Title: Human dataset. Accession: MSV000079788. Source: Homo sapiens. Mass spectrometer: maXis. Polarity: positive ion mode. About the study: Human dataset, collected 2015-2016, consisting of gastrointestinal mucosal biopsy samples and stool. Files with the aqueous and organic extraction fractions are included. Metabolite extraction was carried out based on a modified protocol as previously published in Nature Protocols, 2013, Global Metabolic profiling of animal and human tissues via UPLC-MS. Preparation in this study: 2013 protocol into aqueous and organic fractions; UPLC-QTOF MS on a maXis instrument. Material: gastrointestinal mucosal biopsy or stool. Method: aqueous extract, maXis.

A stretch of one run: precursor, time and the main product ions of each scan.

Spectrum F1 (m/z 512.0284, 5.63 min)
{133.0839 [498] 140.0306 [656] 152.0577 [535] 183.0703 [452] 188.1003 [419] 189.0811 [400] 205.0118 [449] 207.0512 [452] 218.0973 [464] 233.0638 [373] 241.1026 [343] 322.1328 [415] 510.5241 [520] 512.0273 [999]}

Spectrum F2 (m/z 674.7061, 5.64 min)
{77.8914 [113] 124.0801 [156] 133.0838 [306] 144.0763 [296] 155.0987 [144] 177.1138 [402] 188.1052 [260] 210.1155 [113] 243.1204 [136] 254.1402 [146] 284.1528 [111] 672.7041 [294] 673.0405 [399] 674.7080 [999]}

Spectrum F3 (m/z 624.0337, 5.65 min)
{477.9886 [45] 540.0059 [129] 622.0284 [999]}

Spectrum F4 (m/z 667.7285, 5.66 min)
{110.0688 [171] 120.0769 [231] 129.1024 [322] 133.0860 [517] 136.0740 [333] 144.0766 [250] 146.0894 [200] 166.0868 [216] 177.1134 [661] 199.1181 [227] 251.1812 [170] 457.8939 [201] 622.0222 [999] 623.0320 [262]}

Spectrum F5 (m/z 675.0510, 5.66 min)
{124.0796 [488] 129.0994 [483] 133.0863 [376] 144.0762 [300] 166.0889 [281] 168.0997 [247] 177.1129 [554] 188.1019 [321] 221.1342 [214] 353.1766 [224] 622.0226 [269] 644.9493 [205] 672.7192 [216] 675.0458 [999]}

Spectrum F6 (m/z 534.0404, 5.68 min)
{124.0810 [463] 133.0830 [337] 144.0762 [800] 161.0480 [602] 166.0909 [394] 175.0852 [347] 177.1123 [569] 218.1029 [417] 233.0707 [341] 295.0717 [354] 375.1950 [390] 531.2861 [403] 532.2867 [751] 534.0336 [999]}

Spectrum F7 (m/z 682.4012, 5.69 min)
{102.0666 [208] 124.0814 [387] 133.0862 [489] 144.0773 [191] 146.0940 [199] 155.0791 [111] 177.1096 [291] 188.1098 [121] 210.1185 [144] 291.9536 [137] 540.0018 [114] 622.0352 [999] 623.0304 [241] 660.0314 [112]}

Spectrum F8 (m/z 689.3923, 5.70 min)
{102.0676 [276] 120.0805 [379] 133.0850 [999] 146.0925 [328] 177.1110 [223] 188.1008 [260] 209.0984 [214] 359.0052 [239] 540.0036 [574] 602.0172 [367] 622.0302 [395] 649.9938 [362] 687.3746 [349] 689.3872 [613]}

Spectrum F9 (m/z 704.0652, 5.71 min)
{110.0712 [347] 124.0782 [284] 129.0656 [342] 129.1031 [582] 133.0852 [459] 146.0910 [289] 155.1072 [270] 157.1030 [282] 183.1118 [251] 260.1051 [421] 375.1988 [307] 644.0052 [305] 702.0535 [254] 704.0583 [999]}

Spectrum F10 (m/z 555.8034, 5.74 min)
{102.0658 [296] 133.0851 [503] 139.0282 [369] 139.0515 [291] 144.0759 [596] 152.0582 [454] 177.1113 [984] 196.0864 [313] 204.0755 [276] 210.1097 [300] 218.1045 [308] 232.1276 [298] 460.7345 [271] 555.8062 [999]}

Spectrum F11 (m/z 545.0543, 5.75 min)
{102.0648 [351] 124.0817 [283] 133.0855 [999] 144.0699 [267] 146.0917 [347] 155.1003 [253] 174.0735 [263] 177.1124 [477] 188.1002 [404] 221.1398 [247] 243.1186 [196] 284.1393 [306] 543.5476 [226] 545.0591 [263]}

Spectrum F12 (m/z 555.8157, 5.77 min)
{124.0796 [202] 131.0618 [182] 133.0860 [999] 144.0797 [485] 146.0923 [407] 166.0891 [160] 174.0736 [156] 177.1117 [365] 188.1028 [234] 205.0687 [172] 210.1179 [168] 221.1349 [159] 233.0721 [285] 554.2502 [166]}

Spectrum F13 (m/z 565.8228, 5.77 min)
{102.0661 [420] 117.0909 [455] 122.0608 [334] 124.0793 [350] 133.0851 [999] 144.0723 [372] 146.0920 [845] 166.0879 [404] 168.1116 [369] 177.1098 [783] 188.1040 [337] 190.1231 [366] 196.0834 [363] 233.0726 [337]}

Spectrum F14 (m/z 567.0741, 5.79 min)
{102.0665 [525] 124.0791 [283] 133.0853 [999] 134.0883 [228] 137.0591 [214] 144.0768 [447] 146.0904 [705] 152.0544 [326] 166.0911 [406] 168.1057 [258] 177.1125 [636] 189.0416 [240] 470.7373 [217] 565.3068 [221]}

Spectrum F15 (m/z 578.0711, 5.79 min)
{102.0667 [724] 124.0838 [350] 133.0863 [812] 144.0752 [341] 177.1096 [999] 178.1183 [317] 189.0435 [305] 221.1373 [305] 251.0866 [312] 254.1369 [294] 262.1242 [402] 463.2574 [301] 576.3120 [339] 578.0692 [668]}

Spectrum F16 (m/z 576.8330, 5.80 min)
{102.0675 [425] 120.0796 [281] 124.0808 [373] 131.0608 [330] 133.0863 [999] 144.0758 [803] 146.0926 [733] 155.0983 [358] 166.0877 [400] 174.0739 [306] 177.1101 [537] 178.1142 [378] 188.1003 [408] 463.2451 [437]}

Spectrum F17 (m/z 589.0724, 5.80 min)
{89.0610 [329] 133.0853 [617] 140.0291 [313] 144.0760 [962] 166.0900 [443] 177.1127 [732] 183.0504 [331] 188.1001 [628] 210.1124 [291] 233.0685 [326] 277.0918 [390] 587.3190 [676] 587.5681 [457] 589.0718 [999]}

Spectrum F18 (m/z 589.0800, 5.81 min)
{124.0821 [527] 131.0570 [354] 133.0859 [956] 139.0518 [357] 144.0763 [566] 146.0940 [494] 166.0874 [352] 177.1094 [568] 189.0441 [395] 233.0690 [336] 350.1796 [341] 525.2871 [390] 587.3157 [364] 589.0729 [999]}

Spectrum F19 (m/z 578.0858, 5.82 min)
{102.0663 [586] 124.0807 [284] 131.0586 [326] 133.0856 [999] 144.0764 [401] 146.0923 [685] 166.0914 [464] 175.0916 [324] 177.1110 [443] 188.1011 [298] 221.1386 [389] 232.1300 [289] 437.2293 [317] 576.3159 [300]}

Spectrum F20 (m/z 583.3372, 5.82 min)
{102.0674 [551] 124.0774 [543] 131.0619 [337] 133.0847 [788] 146.0930 [470] 155.1005 [378] 166.0876 [375] 168.1080 [317] 177.1129 [999] 188.1012 [501] 210.1135 [317] 218.0982 [325] 558.0211 [669] 566.8007 [357]}

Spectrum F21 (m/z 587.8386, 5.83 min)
{102.0683 [496] 124.0796 [404] 133.0858 [999] 144.0749 [391] 146.0909 [291] 161.0443 [268] 166.0910 [240] 168.1018 [205] 177.1110 [598] 188.1016 [193] 189.0369 [191] 221.1399 [232] 232.1282 [213] 464.2166 [205]}

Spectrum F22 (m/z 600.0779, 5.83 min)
{124.0789 [221] 131.0634 [217] 133.0847 [474] 166.0897 [585] 174.0698 [219] 177.1113 [468] 178.1188 [307] 183.0558 [219] 188.0977 [322] 232.1274 [214] 254.1422 [299] 525.2759 [208] 598.3329 [464] 600.0806 [999]}

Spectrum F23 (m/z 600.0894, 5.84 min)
{102.0659 [254] 124.0802 [343] 133.0850 [999] 144.0757 [471] 166.0911 [485] 174.0766 [240] 175.0969 [299] 177.1126 [880] 196.0867 [450] 221.1396 [369] 227.0968 [240] 598.3202 [275] 598.5811 [246] 600.0807 [479]}

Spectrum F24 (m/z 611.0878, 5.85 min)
{124.0769 [212] 133.0860 [790] 144.0749 [477] 160.0440 [249] 166.0899 [646] 174.0676 [315] 177.1135 [280] 188.1005 [500] 210.1111 [373] 221.1361 [304] 232.1228 [204] 609.3496 [215] 609.5858 [361] 611.0853 [999]}

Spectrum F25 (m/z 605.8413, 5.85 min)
{102.0666 [305] 124.0804 [196] 131.0661 [234] 133.0855 [999] 137.0614 [273] 139.0329 [214] 139.0528 [197] 144.0762 [756] 152.0599 [225] 166.0870 [231] 177.1099 [590] 210.1077 [222] 221.1384 [281] 232.1271 [285]}

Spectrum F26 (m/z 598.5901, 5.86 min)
{102.0666 [529] 117.0909 [120] 124.0797 [471] 133.0850 [999] 134.0934 [135] 144.0767 [319] 146.0941 [561] 155.0981 [259] 168.1080 [134] 177.1112 [893] 218.1012 [153] 232.1277 [168] 331.1706 [159] 598.5823 [210]}

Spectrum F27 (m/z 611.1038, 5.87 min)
{102.0670 [492] 124.0811 [456] 133.0849 [783] 139.0323 [190] 144.0758 [402] 146.0918 [296] 155.1003 [429] 166.0890 [253] 168.1062 [309] 177.1121 [999] 232.1268 [250] 240.1137 [234] 254.1348 [170] 609.5729 [233]}

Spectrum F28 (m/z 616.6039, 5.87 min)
{102.0673 [590] 115.0726 [225] 124.0812 [414] 133.0862 [861] 144.0748 [509] 146.0922 [529] 166.0894 [625] 177.1098 [999] 183.0558 [221] 188.1017 [268] 221.1363 [351] 232.1198 [230] 525.2870 [239] 599.8340 [221]}

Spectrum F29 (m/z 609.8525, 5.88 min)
{102.0664 [678] 110.0690 [167] 124.0793 [517] 133.0852 [999] 134.0867 [231] 144.0759 [379] 146.0925 [238] 155.0973 [195] 166.0885 [220] 174.0755 [146] 175.0938 [171] 177.1116 [772] 188.1033 [166] 232.1280 [193]}

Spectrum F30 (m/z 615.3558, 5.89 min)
{102.0679 [365] 124.0806 [563] 131.0568 [361] 133.0863 [999] 144.0765 [870] 146.0930 [432] 161.0489 [227] 166.0897 [278] 177.1111 [300] 190.1183 [193] 192.0910 [243] 210.1097 [258] 221.1389 [325] 481.2539 [198]}

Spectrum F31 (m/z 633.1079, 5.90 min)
{102.0658 [312] 124.0788 [214] 131.0683 [183] 133.0858 [999] 137.0613 [181] 144.0780 [480] 146.0928 [229] 166.0877 [282] 177.1103 [414] 188.1003 [374] 199.1225 [183] 221.1336 [187] 631.3448 [235] 631.6008 [262]}

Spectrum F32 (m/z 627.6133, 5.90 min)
{102.0652 [205] 124.0800 [601] 133.0846 [999] 144.0766 [428] 146.0933 [282] 166.0894 [203] 177.1107 [595] 188.1055 [306] 232.1268 [185] 481.2589 [187] 525.2808 [180] 624.0319 [173] 625.0395 [190] 626.0441 [203]}

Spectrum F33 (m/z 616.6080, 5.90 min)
{102.0651 [209] 124.0798 [581] 133.0852 [999] 144.0780 [570] 146.0939 [246] 166.0918 [406] 174.0702 [217] 175.0837 [286] 177.1107 [708] 178.1135 [185] 221.1362 [242] 254.1496 [222] 540.0044 [246] 584.1935 [266]}

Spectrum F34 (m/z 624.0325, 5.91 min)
{540.0054 [111] 558.0158 [42] 622.0283 [999]}

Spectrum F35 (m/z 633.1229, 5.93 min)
{102.0654 [726] 124.0787 [633] 131.0667 [300] 133.0856 [839] 144.0762 [540] 146.0910 [210] 155.1003 [279] 166.0879 [259] 175.0965 [216] 177.1107 [999] 178.1131 [160] 188.0979 [185] 210.1168 [180] 631.3467 [211]}

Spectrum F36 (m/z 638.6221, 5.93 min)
{124.0806 [362] 133.0856 [812] 144.0758 [233] 146.0669 [158] 155.0978 [268] 166.0887 [349] 177.1114 [999] 188.1025 [296] 190.1184 [160] 199.1203 [162] 221.1367 [189] 298.1704 [168] 437.2341 [203] 525.2896 [159]}

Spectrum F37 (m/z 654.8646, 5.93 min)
{102.0661 [611] 124.0815 [366] 133.0856 [999] 144.0758 [766] 146.0928 [430] 152.0595 [216] 155.1001 [315] 166.0887 [531] 177.1114 [580] 188.1026 [299] 210.1150 [199] 221.1371 [207] 653.3470 [277] 654.8625 [726]}

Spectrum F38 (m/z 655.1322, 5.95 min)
{102.0665 [378] 124.0796 [530] 133.0850 [999] 144.0755 [358] 146.0929 [393] 149.0829 [134] 155.0980 [287] 166.0869 [214] 168.1064 [100] 175.0941 [117] 177.1106 [581] 188.1035 [171] 221.1394 [211] 653.6014 [117]}

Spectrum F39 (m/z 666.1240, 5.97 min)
{102.0666 [388] 124.0801 [374] 133.0860 [999] 144.0765 [206] 146.0943 [168] 155.0971 [228] 166.0879 [194] 177.1116 [373] 188.1016 [135] 199.1196 [119] 218.0954 [112] 221.1376 [211] 622.0298 [185] 666.1205 [386]}

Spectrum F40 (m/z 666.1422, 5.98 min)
{102.0676 [321] 124.0787 [449] 133.0856 [999] 134.0888 [106] 144.0757 [273] 146.0925 [241] 155.0984 [314] 166.0891 [230] 177.1108 [728] 188.1018 [161] 221.1374 [155] 240.1123 [102] 622.0273 [229] 664.3624 [163]}

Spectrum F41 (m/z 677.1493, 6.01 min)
{102.0661 [259] 113.0602 [114] 124.0799 [448] 133.0855 [999] 134.0886 [115] 144.0749 [129] 146.0924 [263] 155.0986 [223] 166.0900 [183] 177.1123 [691] 188.1008 [237] 199.1221 [108] 221.1374 [290] 675.3690 [119]}

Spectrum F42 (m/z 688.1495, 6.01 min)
{102.0670 [512] 117.0900 [156] 124.0795 [607] 131.0695 [154] 133.0858 [999] 144.0759 [256] 146.0932 [288] 155.0975 [227] 166.0874 [241] 175.0928 [177] 177.1116 [664] 188.1006 [243] 221.1377 [171] 265.1620 [219]}

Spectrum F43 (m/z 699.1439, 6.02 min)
{102.0665 [377] 124.0796 [488] 133.0854 [999] 144.0758 [279] 146.0915 [299] 155.0982 [222] 166.0894 [336] 177.1121 [742] 188.1024 [195] 210.1155 [182] 221.1378 [237] 697.3874 [110] 697.6324 [211] 699.1387 [438]}

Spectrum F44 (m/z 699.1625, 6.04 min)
{102.0671 [425] 124.0795 [350] 131.0601 [114] 133.0853 [999] 144.0746 [365] 146.0928 [232] 155.0970 [227] 166.0888 [243] 175.0953 [104] 177.1110 [589] 188.1022 [157] 221.1367 [226] 232.1264 [109] 697.6329 [138]}

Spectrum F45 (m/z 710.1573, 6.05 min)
{102.0658 [406] 124.0803 [240] 133.0852 [999] 138.0319 [102] 144.0758 [261] 146.0925 [305] 155.0985 [193] 166.0894 [232] 168.1067 [146] 177.1113 [539] 210.1147 [109] 221.1371 [126] 708.6464 [101] 710.1485 [441]}

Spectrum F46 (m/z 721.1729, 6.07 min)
{102.0676 [245] 124.0802 [360] 133.0854 [999] 144.0761 [218] 146.0937 [282] 155.0973 [257] 166.0883 [164] 168.1062 [136] 175.0946 [160] 177.1100 [574] 210.1143 [125] 221.1397 [121] 232.1277 [159] 719.6470 [181]}

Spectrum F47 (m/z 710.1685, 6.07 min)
{102.0663 [284] 117.0899 [127] 124.0799 [411] 133.0864 [999] 144.0751 [273] 146.0923 [265] 155.0992 [239] 166.0888 [229] 177.1117 [625] 210.1155 [176] 221.1370 [133] 232.1288 [131] 254.1409 [117] 708.6445 [145]}

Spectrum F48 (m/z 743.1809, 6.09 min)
{102.0663 [362] 124.0797 [440] 133.0854 [999] 134.0888 [138] 144.0770 [340] 146.0933 [230] 155.0982 [244] 166.0882 [302] 168.1056 [176] 177.1115 [713] 188.1028 [224] 210.1172 [177] 221.1385 [191] 741.6666 [137]}

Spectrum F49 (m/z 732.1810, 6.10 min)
{102.0663 [424] 124.0800 [300] 133.0852 [999] 137.0641 [121] 144.0770 [171] 146.0950 [136] 155.0974 [320] 166.0877 [177] 177.1109 [547] 188.1018 [142] 210.1151 [146] 221.1392 [184] 254.1433 [106] 730.6691 [123]}

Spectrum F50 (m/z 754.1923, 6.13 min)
{102.0672 [222] 124.0798 [378] 131.0634 [126] 133.0853 [999] 137.0605 [140] 144.0749 [344] 146.0934 [306] 155.0984 [227] 166.0892 [303] 177.1113 [579] 188.1033 [164] 221.1380 [274] 752.4105 [120] 752.6721 [145]}

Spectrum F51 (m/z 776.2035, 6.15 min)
{102.0668 [390] 124.0800 [396] 133.0850 [999] 144.0761 [372] 146.0927 [350] 155.0965 [254] 166.0891 [259] 175.0958 [144] 177.1120 [881] 188.1001 [217] 210.1152 [242] 221.1377 [146] 232.1285 [126] 254.1427 [128]}

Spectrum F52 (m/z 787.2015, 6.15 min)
{102.0663 [270] 117.0887 [103] 124.0795 [414] 133.0846 [999] 144.0765 [262] 146.0923 [320] 155.0979 [271] 166.0890 [311] 177.1117 [769] 188.1022 [208] 210.1149 [193] 221.1365 [264] 785.6799 [152] 787.1939 [803]}

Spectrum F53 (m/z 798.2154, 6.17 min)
{102.0664 [308] 124.0802 [217] 133.0853 [999] 144.0760 [303] 146.0919 [296] 155.0975 [147] 166.0890 [337] 168.1057 [113] 177.1118 [726] 188.1022 [187] 199.1233 [92] 210.1141 [100] 221.1377 [209] 232.1305 [100]}

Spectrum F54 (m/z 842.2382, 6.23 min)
{102.0662 [289] 124.0788 [301] 133.0861 [999] 144.0765 [278] 146.0929 [258] 155.0971 [150] 166.0904 [255] 168.1060 [120] 177.1114 [619] 188.1017 [179] 190.1190 [133] 210.1159 [128] 221.1391 [234] 840.7181 [163]}

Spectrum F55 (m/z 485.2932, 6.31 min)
{102.0670 [719] 130.0452 [411] 131.0599 [447] 133.0849 [999] 139.0318 [704] 152.0563 [798] 174.0719 [422] 189.0435 [561] 196.0834 [796] 218.0989 [612] 233.0684 [548] 240.1159 [413] 277.0945 [400] 321.1208 [431]}

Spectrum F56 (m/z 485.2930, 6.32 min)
{102.0665 [789] 124.0811 [464] 131.0602 [486] 133.0853 [835] 139.0554 [421] 144.0760 [664] 152.0574 [920] 174.0703 [973] 177.1123 [799] 196.0858 [804] 218.0983 [434] 233.0689 [999] 262.1245 [559] 277.0932 [526]}

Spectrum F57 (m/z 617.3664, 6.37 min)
{102.0670 [580] 124.0806 [314] 133.0856 [999] 144.0767 [449] 146.0940 [422] 155.0988 [153] 166.0899 [267] 177.1120 [755] 188.1024 [200] 210.1166 [176] 221.1386 [257] 251.0801 [132] 481.2618 [129] 540.0087 [143]}

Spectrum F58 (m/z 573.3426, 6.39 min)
{102.0669 [339] 124.0805 [509] 131.0592 [219] 133.0857 [999] 144.0762 [243] 146.0921 [370] 152.0578 [138] 155.0966 [166] 166.0893 [190] 174.0732 [126] 177.1119 [666] 218.0966 [131] 221.1385 [139] 233.0707 [209]}

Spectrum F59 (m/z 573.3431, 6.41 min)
{102.0666 [564] 124.0794 [409] 131.0583 [154] 133.0857 [999] 144.0758 [327] 146.0929 [374] 152.0582 [172] 166.0888 [263] 168.1076 [201] 174.0718 [167] 175.0871 [166] 177.1121 [789] 196.0841 [200] 233.0671 [152]}

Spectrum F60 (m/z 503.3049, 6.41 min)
{102.0671 [734] 124.0815 [658] 133.0863 [999] 137.0630 [400] 144.0744 [314] 152.0567 [670] 174.0729 [336] 177.1148 [710] 196.0881 [299] 218.0944 [400] 221.1340 [290] 233.0679 [307] 262.1252 [294] 284.1417 [331]}
